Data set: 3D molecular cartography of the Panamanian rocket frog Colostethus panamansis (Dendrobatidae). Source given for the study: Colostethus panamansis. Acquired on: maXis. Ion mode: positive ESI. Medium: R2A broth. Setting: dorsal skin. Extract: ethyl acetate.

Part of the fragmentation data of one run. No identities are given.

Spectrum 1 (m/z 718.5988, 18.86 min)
Strong [>10%]	575.5961 577.6174 576.6041 578.6135 308.3418 109.1196
Weak [<10%]	237.2537 339.3538 95.1045 135.1378

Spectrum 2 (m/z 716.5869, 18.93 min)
Strong [>10%]	575.5964 577.6154 576.6061 578.6184
Weak [<10%]	239.2753 280.3081 237.2571 265.2988 339.3375 266.2979

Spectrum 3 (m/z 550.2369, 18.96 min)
Strong [>10%]	148.0754 281.9904 279.9816 164.0721 283.9951 280.9818 299.9933 297.9920 295.9906 548.2833

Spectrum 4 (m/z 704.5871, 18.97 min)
Strong [>10%]	563.5988 564.5938 565.6006
Weak [<10%]	313.3234 123.1369 215.0261 294.3312 109.0880 287.1553 239.2690

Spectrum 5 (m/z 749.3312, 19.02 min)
Strong [>10%]	659.3901 660.3782 123.1365 118.1051 120.0964 569.3638 211.1329 604.6229 657.3726 702.5762

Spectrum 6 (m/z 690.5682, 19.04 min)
Strong [>10%]	549.5775 550.5815 551.5867
Weak [<10%]	239.2756 135.1397 237.2580 121.1216 311.3086 219.2468 280.3058

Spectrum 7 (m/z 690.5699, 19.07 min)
Strong [>10%]	549.5772 550.5813 551.5881 239.2760
Weak [<10%]	237.2617 280.3087 311.3107 313.3212 121.1198 149.1583

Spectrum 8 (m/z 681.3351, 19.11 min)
Strong [>10%]	591.3743 592.3817 635.3582 635.3958 287.2108 337.2912 636.3760 321.3086 545.3550 283.1884

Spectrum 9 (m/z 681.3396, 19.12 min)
Strong [>10%]	591.3743 589.3568 115.0910 636.3708 592.3849 537.5634 111.0992 228.0698 622.1334 293.2659

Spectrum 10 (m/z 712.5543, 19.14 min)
Strong [>10%]	575.5961 164.0343 549.5801 571.5618 572.5736
Weak [<10%]	669.5515 120.9851 280.3054 237.2563 573.5927

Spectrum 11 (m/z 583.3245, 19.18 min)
Strong [>10%]	245.1351 423.2657 558.1108 279.1632 246.1358 204.1198 177.1070 536.4196 304.1884 206.1712

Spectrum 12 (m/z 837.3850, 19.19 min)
Strong [>10%]	747.4187 492.3408 311.2600 131.0568 293.1757 330.2435 164.0293 278.1703 738.6365 429.1317

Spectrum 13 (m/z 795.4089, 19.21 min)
Strong [>10%]	749.4602 705.4733 659.4583 173.1139 364.1940 703.4299 243.0289 422.9763 525.0698 165.0831

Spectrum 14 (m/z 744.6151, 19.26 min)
Strong [>10%]	603.6313 604.6283 308.3434 265.2947
Weak [<10%]	131.0531 339.3477 109.1247 111.1296 132.1214 124.1097

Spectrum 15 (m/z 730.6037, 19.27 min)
Strong [>10%]	589.6169 590.6198 591.6343 265.2950 294.3246 97.1100 163.1827 95.1021
Weak [<10%]	592.6386 251.2752

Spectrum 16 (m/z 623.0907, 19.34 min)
Strong [>10%]	540.0902 478.0641 558.1028 456.0582 394.0341 476.0653 416.0372 541.0979 332.0042 414.0412

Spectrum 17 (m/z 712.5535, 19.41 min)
Strong [>10%]	575.5989 164.0348 571.5722 120.9847 111.1342 549.5782 669.5554 670.5465 550.5809 280.3144

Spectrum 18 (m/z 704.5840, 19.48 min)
Strong [>10%]	563.5948 564.5997 565.6005
Weak [<10%]	239.2770 294.3237 233.2635 325.3181 135.1409 95.0981

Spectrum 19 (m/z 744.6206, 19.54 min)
Strong [>10%]	603.6105 604.6138 605.6106 339.3380 135.1317
Weak [<10%]	265.2876 698.5620 308.3300 247.2665 266.2943

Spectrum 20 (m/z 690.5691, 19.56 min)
Strong [>10%]	549.5372 550.5420 551.5492
Weak [<10%]	237.2454 280.2954 552.5538 239.2607 109.1078 219.2319 123.1287

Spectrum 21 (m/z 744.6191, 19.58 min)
Strong [>10%]	603.5920 604.5924 265.2749 605.5932 114.1117 339.3191
Weak [<10%]	297.9887 727.0272 701.3972 308.3284

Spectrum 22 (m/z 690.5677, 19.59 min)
Strong [>10%]	549.5353 550.5376 551.5472
Weak [<10%]	280.2896 237.2431 239.2583 135.1266 109.1105 97.1106 219.2275

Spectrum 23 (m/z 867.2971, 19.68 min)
Strong [>10%]	554.0605 867.3035 555.0547 374.2475 140.0794 103.0851 571.2646 161.1328
Weak [<10%]	183.1275 865.4167

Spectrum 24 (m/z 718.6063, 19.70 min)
Strong [>10%]	577.5769 575.5595 578.5768 576.5565 579.5915 265.2788 95.0920 280.2873
Weak [<10%]	135.1303 339.3247

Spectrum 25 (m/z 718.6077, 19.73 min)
Strong [>10%]	577.5705 575.5557 576.5519 578.5711 265.2748
Weak [<10%]	239.2534 109.1141 308.3210 339.3171 579.5800

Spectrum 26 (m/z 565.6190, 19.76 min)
Strong [>10%]	282.3045 310.3391 283.3035 311.3461 309.3603 299.3287 281.3226 327.3734 297.9548 298.9671

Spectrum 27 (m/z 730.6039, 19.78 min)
Strong [>10%]	589.5710 590.5729 591.5970 339.3190 294.2991 727.5689 120.9814 592.5937
Weak [<10%]	381.3104 586.5430

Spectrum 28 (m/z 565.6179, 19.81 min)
Strong [>10%]	310.3399 282.3058 281.3199 309.3587 328.3690 311.3440 284.3224 299.3362 313.9634 327.3700

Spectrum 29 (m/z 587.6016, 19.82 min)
Strong [>10%]	587.6012 558.0594
Weak [<10%]	251.1384 173.1085 225.1126 317.0482 524.3699 153.1472 205.1091 272.9867

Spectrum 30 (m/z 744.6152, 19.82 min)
Strong [>10%]	603.5902 604.5934 157.1309 265.2756
Weak [<10%]	319.2363 741.6057 193.1216 339.3178 123.1217 173.1363
